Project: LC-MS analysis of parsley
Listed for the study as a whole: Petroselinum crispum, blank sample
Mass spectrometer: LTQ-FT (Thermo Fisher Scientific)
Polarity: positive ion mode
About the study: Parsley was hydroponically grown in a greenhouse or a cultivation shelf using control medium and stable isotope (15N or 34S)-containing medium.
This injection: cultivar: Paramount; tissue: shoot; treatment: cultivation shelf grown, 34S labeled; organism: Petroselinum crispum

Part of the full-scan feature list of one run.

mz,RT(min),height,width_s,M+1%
425.0872,15.44,1.7e4,36,-
209.1021,15.56,2.1e4,89,-
340.1089,15.71,6.4e4,43,-
441.1547,15.71,2.7e4,36,14
291.0841,15.71,2.5e4,40,-
461.1611,15.71,1.6e4,43,-
226.1286,15.75,7.6e4,34,-
455.1525,15.75,4.5e4,43,12
436.1702,15.75,3.2e4,46,31
439.1786,15.75,2.5e4,53,14
540.2174,15.75,2.0e4,38,33
533.2231,15.75,1.7e4,36,12
423.2050,15.79,1.7e4,53,-
470.1083,15.83,2.1e4,36,28
511.1670,15.91,4.6e4,51,33
407.1196,15.99,3.2e4,59,5
291.0841,15.99,2.5e4,22,8
254.1599,16.12,1.7e4,100,-
605.1367,16.20,7.9e4,57,16
397.0424,16.37,4.9e4,80,-
501.1025,16.37,3.0e4,52,14
291.0839,16.37,2.2e4,41,-
531.0635,16.41,3.6e4,63,-
386.2018,18.21,2.3e4,122,-
380.1032,18.25,2.1e4,111,-
522.2169,18.34,1.1e5,61,19
358.1702,18.38,8.6e4,115,11
719.2351,18.52,5.5e4,105,24
470.2224,18.99,6.3e4,60,17
324.2069,20.19,1.7e4,176,19
607.2073,20.23,9.1e4,10,-
608.2126,20.23,8.3e4,7,-
652.2027,20.23,4.1e4,7,19
578.2031,20.23,4.0e4,7,-
621.1870,20.23,3.8e4,9,20
650.2228,20.27,1.3e5,9,17
332.5619,20.27,3.5e4,6,22
514.1137,20.27,2.6e4,6,-
502.1139,20.27,2.4e4,6,-
638.2136,20.27,2.0e4,9,19
606.1970,20.30,7.9e4,9,-
631.0066,20.30,3.9e4,7,19
437.9723,20.34,6.0e4,14,-
438.9802,20.34,5.7e4,11,10
409.0191,20.34,4.3e4,13,9
314.1444,20.34,3.4e4,14,9
210.0609,20.34,2.2e4,13,-
230.9903,20.34,1.9e4,11,-
324.1288,20.34,1.8e4,11,-
647.0741,20.37,4.3e4,14,17
335.0738,20.37,2.7e4,14,11
455.0481,20.46,2.3e4,20,10
571.1269,20.50,2.8e4,20,14
477.2177,20.63,2.7e4,13,14
370.2072,20.63,2.1e4,16,12
277.0685,20.63,1.9e4,11,6
447.2072,20.63,1.7e4,13,12
472.2384,20.77,6.0e4,43,14
386.2020,20.81,3.2e4,46,13
309.5806,20.91,1.5e4,8,-
309.0788,20.95,9.1e4,17,1
617.1500,20.95,6.0e4,17,14
479.1472,20.95,4.9e4,17,8
649.2158,20.95,1.5e4,19,43
247.0580,21.09,2.1e4,8,-
226.1286,21.14,4.6e4,8,-
209.1020,21.18,1.6e4,10,-
423.0904,21.22,6.5e4,17,11
742.2987,21.22,2.0e4,19,25
402.1609,21.26,1.0e5,17,10
340.1092,21.26,8.1e4,39,4
254.1601,21.26,3.6e4,12,-
286.1499,21.30,3.6e4,9,10
338.1450,21.34,2.8e4,19,11
340.1970,21.34,1.8e4,34,15
441.1549,21.38,1.0e5,39,11
443.6527,21.38,9.4e4,28,-
540.2180,21.38,9.1e4,28,36
678.2035,21.38,3.5e4,33,22
231.0842,21.38,1.9e4,31,8
439.1788,21.41,1.4e5,26,13
436.1705,21.41,1.0e5,31,32
325.1131,21.41,9.8e4,26,10
455.1530,21.41,8.6e4,26,-
209.1022,21.41,6.4e4,23,5
254.1601,21.41,4.6e4,16,9
649.2504,21.41,2.5e4,33,24
548.1888,21.45,2.4e4,28,45
417.1886,21.45,2.1e4,26,16
340.6111,21.45,1.5e4,24,31
533.2232,21.49,1.3e5,31,41
547.2067,21.49,3.8e4,28,-
461.1615,21.53,4.6e4,33,-
360.1504,21.57,1.6e4,52,-
510.1774,21.61,1.2e5,41,32
406.1305,21.61,1.6e4,28,27
502.1922,21.61,1.5e4,41,32
573.1976,21.65,1.7e4,25,21
602.1510,21.69,2.5e4,30,16
324.2072,21.92,1.7e4,117,-
